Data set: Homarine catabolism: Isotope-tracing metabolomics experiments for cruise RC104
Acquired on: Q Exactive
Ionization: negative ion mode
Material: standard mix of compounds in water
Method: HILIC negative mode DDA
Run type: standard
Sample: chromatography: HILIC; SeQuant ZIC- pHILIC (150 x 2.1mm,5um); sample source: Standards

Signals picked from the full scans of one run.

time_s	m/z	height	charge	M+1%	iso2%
221	134.071	1.9e4	-	-	-
221	156.942	1.4e4	-	-	-
221	110.024	1.0e4	-	-	-
223	145.051	4.6e4	-	-	-
223	105.045	4.3e4	-	-	-
223	194.905	2.2e4	-	-	-
223	182.931	1.6e4	-	-	-
224	272.076	3.1e4	-	-	-
224	111.019	2.0e4	-	-	-
224	121.040	1.7e4	-	-	-
224	130.058	1.4e4	-	-	-
224	162.066	1.3e4	-	-	-
224	94.973	1.2e4	-	-	-
224	165.077	1.1e4	-	-	-
224	94.913	1.0e4	-	-	-
224	94.029	9.8e3	-	-	-
227	212.133	2.6e4	-	-	-
227	110.975	2.0e4	-	-	-
227	334.896	1.7e4	-	-	-
227	135.035	1.1e4	-	-	-
227	117.091	1.0e4	-	-	-
228	160.062	2.8e4	-	-	-
228	312.069	2.2e4	-	-	-
228	158.955	1.2e4	-	-	-
229	198.954	1.1e4	-	-	-
230	135.043	4.6e4	-	-	-
230	165.111	4.2e4	-	-	-
230	157.051	1.6e4	-	-	-
230	194.939	1.2e4	-	-	-
232	212.017	3.1e4	-	-	-
232	313.090	2.6e4	-	-	-
232	294.179	1.8e4	-	-	-
232	212.876	1.3e4	-	-	-
233	212.236	3.8e4	-	-	-
233	244.906	2.5e4	-	-	-
233	334.077	2.3e4	-	-	-
233	110.957	1.7e4	-	-	-
233	212.027	1.4e4	-	-	-
233	133.944	9.7e3	-	-	-
234	141.000	6.8e4	-	-	-
234	145.051	4.2e4	-	-	-
234	61.036	3.2e4	-	-	-
234	87.007	2.9e4	-	-	-
234	61.004	2.0e4	-	-	-
234	77.968	1.2e4	-	-	-
236	121.028	4.6e4	-	-	-
236	134.035	3.7e4	-	-	-
236	122.035	3.5e4	-	-	-
236	133.051	3.0e4	-	-	-
236	131.035	3.0e4	-	-	-
236	147.067	2.6e4	-	-	-
236	97.028	1.7e4	-	-	-
236	123.019	1.5e4	-	-	-
236	199.073	1.3e4	-	-	-
236	277.144	1.3e4	-	-	-
237	61.017	7.8e4	-	-	-
237	94.985	1.7e4	-	-	-
237	71.013	1.2e4	-	-	-
237	93.008	1.1e4	-	-	-
238	250.036	1.8e4	-	-	-
239	80.964	4.8e4	-	-	-
239	115.006	1.2e4	-	-	-
239	147.019	9.8e3	-	-	-
241	222.157	1.8e4	-	-	-
242	94.973	1.5e4	-	-	-
242	66.008	1.1e4	-	-	-
243	215.993	1.5e4	-	-	-
243	157.010	1.2e4	-	-	-
243	92.974	1.2e4	-	-	-
246	160.953	1.0e4	-	-	-
247	61.115	7.8e4	-	-	-
248	312.069	1.4e4	-	-	-
248	108.019	1.2e4	-	-	-
249	212.094	9.0e4	-	-	-
249	474.286	1.4e4	-	-	-
249	211.787	1.3e4	-	-	-
249	211.067	1.2e4	-	-	-
251	99.925	1.1e4	-	-	-
253	253.144	1.0e4	-	-	-
253	111.044	1.0e4	-	-	-
254	211.280	4.4e4	-	-	-
254	156.942	1.6e4	-	-	-
254	94.037	1.3e4	-	-	-
256	355.187	1.5e4	-	-	-
256	132.867	1.5e4	-	-	-
256	95.984	1.1e4	-	-	-
257	129.055	7.5e4	-	-	-
257	82.048	2.2e4	-	-	-
257	244.905	1.8e4	-	-	-
259	194.939	1.5e4	-	-	-
259	294.179	1.3e4	-	-	-
259	248.150	1.1e4	-	-	-
259	334.896	1.0e4	-	-	-
260	118.040	2.9e4	-	-	-
261	211.912	3.0e4	-	-	-
261	149.060	1.6e4	-	-	-
261	297.153	1.6e4	-	-	-
261	235.953	1.2e4	-	-	-
262	114.935	1.0e4	-	-	-
263	228.070	2.2e4	-	-	-
